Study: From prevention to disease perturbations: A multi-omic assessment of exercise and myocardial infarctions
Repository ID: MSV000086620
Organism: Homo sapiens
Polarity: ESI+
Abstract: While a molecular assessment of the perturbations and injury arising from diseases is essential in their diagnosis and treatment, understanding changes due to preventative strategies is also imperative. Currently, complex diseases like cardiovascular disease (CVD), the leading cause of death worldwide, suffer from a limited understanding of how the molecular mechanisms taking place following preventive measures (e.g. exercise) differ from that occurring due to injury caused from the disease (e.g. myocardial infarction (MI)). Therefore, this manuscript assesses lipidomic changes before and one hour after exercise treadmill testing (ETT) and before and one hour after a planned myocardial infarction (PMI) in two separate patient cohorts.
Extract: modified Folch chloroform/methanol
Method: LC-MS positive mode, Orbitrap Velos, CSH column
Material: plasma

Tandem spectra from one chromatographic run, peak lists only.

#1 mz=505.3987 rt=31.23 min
peak_mz = 387.037 389.038 445.147 447.152 447.917 486.916 487.584 488.697 496.956 505.398
rel. int. = 15 14 22 44 12 16 45 22 82 100

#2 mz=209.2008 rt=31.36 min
peak_mz = 139.110 148.985 152.184 153.066 167.091 182.173 191.060
rel. int. = 33 100 3 3 52 34 87

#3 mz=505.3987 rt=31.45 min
peak_mz = 253.115 420.134 420.905 445.246 447.076 469.165 487.397 488.321 496.804 497.456
rel. int. = 16 17 14 23 25 18 68 28 100 32

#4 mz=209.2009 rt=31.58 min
peak_mz = 100.139 139.164 149.009 152.077 153.120 166.924 168.027 191.024
rel. int. = 8 26 100 3 5 58 2 81

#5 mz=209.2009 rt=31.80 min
peak_mz = 100.108 139.113 149.041 152.196 153.155 166.105 167.081 182.236 191.024
rel. int. = 5 27 100 3 4 3 46 24 78

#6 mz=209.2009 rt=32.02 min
peak_mz = 100.104 139.149 149.003 152.179 166.987 182.166 191.045
rel. int. = 8 29 100 4 54 29 96

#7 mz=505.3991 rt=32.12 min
peak_mz = 277.160 329.273 388.990 420.970 445.010 446.896 469.168 487.503 488.390 497.113
rel. int. = 12 12 16 13 24 22 12 44 14 100

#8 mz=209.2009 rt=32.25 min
peak_mz = 139.088 149.063 152.178 153.131 167.092 182.207 191.010
rel. int. = 29 100 4 5 54 40 94

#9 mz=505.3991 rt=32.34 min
peak_mz = 419.995 421.051 423.281 445.184 446.487 447.252 469.247 487.382 488.272 497.075
rel. int. = 26 25 23 32 16 40 16 48 16 100

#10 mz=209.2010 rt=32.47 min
peak_mz = 100.118 139.099 149.008 152.197 166.213 167.039 182.194 190.992
rel. int. = 10 28 100 3 6 55 33 94

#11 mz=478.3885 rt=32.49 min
peak_mz = 95.085 117.072 128.953 167.994 169.991 274.161 446.197 460.232 462.923 478.384
rel. int. = 7 7 15 100 7 7 7 16 6 9

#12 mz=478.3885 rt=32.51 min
peak_mz = 168.045 393.195 397.025 418.195 419.248 420.235 421.013 433.438 460.340 461.241
rel. int. = 16 16 15 28 28 32 13 17 100 48

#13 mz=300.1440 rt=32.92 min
peak_mz = 105.963 178.167 183.091 217.987 239.968 242.117 265.221 281.173 282.273
rel. int. = 15 9 21 48 82 43 26 14 100

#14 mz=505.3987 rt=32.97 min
peak_mz = 419.985 420.939 445.146 446.226 447.355 469.268 487.333 488.420 497.162 505.392
rel. int. = 22 22 29 26 39 11 51 24 97 100

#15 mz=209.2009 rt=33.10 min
peak_mz = 100.133 139.095 148.968 152.144 153.187 166.210 167.037 182.179 191.010
rel. int. = 7 24 100 3 4 3 49 31 93

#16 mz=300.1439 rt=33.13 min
peak_mz = 171.151 194.197 233.152 241.739 245.107 254.219 256.176 271.258 280.328 283.245
rel. int. = 27 42 14 98 65 12 21 20 16 100

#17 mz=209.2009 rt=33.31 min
peak_mz = 100.106 139.181 149.034 153.202 166.199 167.048 182.207 190.088 191.039
rel. int. = 7 29 100 6 5 54 40 3 85

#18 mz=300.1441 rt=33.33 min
peak_mz = 117.151 123.163 144.958 226.147 237.207 240.077 242.010 245.132 258.227 259.124
rel. int. = 15 29 15 17 31 74 57 100 35 71

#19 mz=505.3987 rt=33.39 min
peak_mz = 389.149 420.042 445.274 446.194 447.221 461.369 463.122 487.243 488.302 497.008
rel. int. = 11 11 20 12 40 12 11 58 34 100

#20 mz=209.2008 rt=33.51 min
peak_mz = 100.110 139.088 149.018 152.175 153.109 166.178 167.062 182.172 190.999
rel. int. = 10 27 100 3 8 4 49 36 94

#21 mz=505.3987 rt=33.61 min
peak_mz = 329.194 387.133 418.660 423.117 445.237 447.070 448.054 487.290 496.865 497.491
rel. int. = 17 14 14 19 27 42 21 74 100 35

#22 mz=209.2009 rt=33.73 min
peak_mz = 100.138 139.132 149.020 152.164 153.158 166.120 167.046 182.209 190.120 191.062
rel. int. = 8 25 100 2 6 5 54 30 5 74

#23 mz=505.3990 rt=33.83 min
peak_mz = 419.858 420.891 422.942 445.087 446.122 447.063 487.474 488.329 496.703 497.334
rel. int. = 19 42 22 54 28 47 64 24 100 55

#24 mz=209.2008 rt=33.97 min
peak_mz = 100.120 139.111 148.970 166.146 166.981 182.171 190.134 191.015
rel. int. = 7 30 100 5 51 35 7 81

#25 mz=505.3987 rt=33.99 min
peak_mz = 389.019 419.916 420.762 445.133 446.131 447.168 463.256 487.378 488.486 497.140
rel. int. = 10 11 10 26 13 28 10 50 14 100

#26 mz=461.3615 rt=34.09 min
peak_mz = 85.083 99.090 141.102 155.091 289.045 303.133 307.177 321.222 401.176 403.109
rel. int. = 45 49 86 55 100 80 42 31 10 14
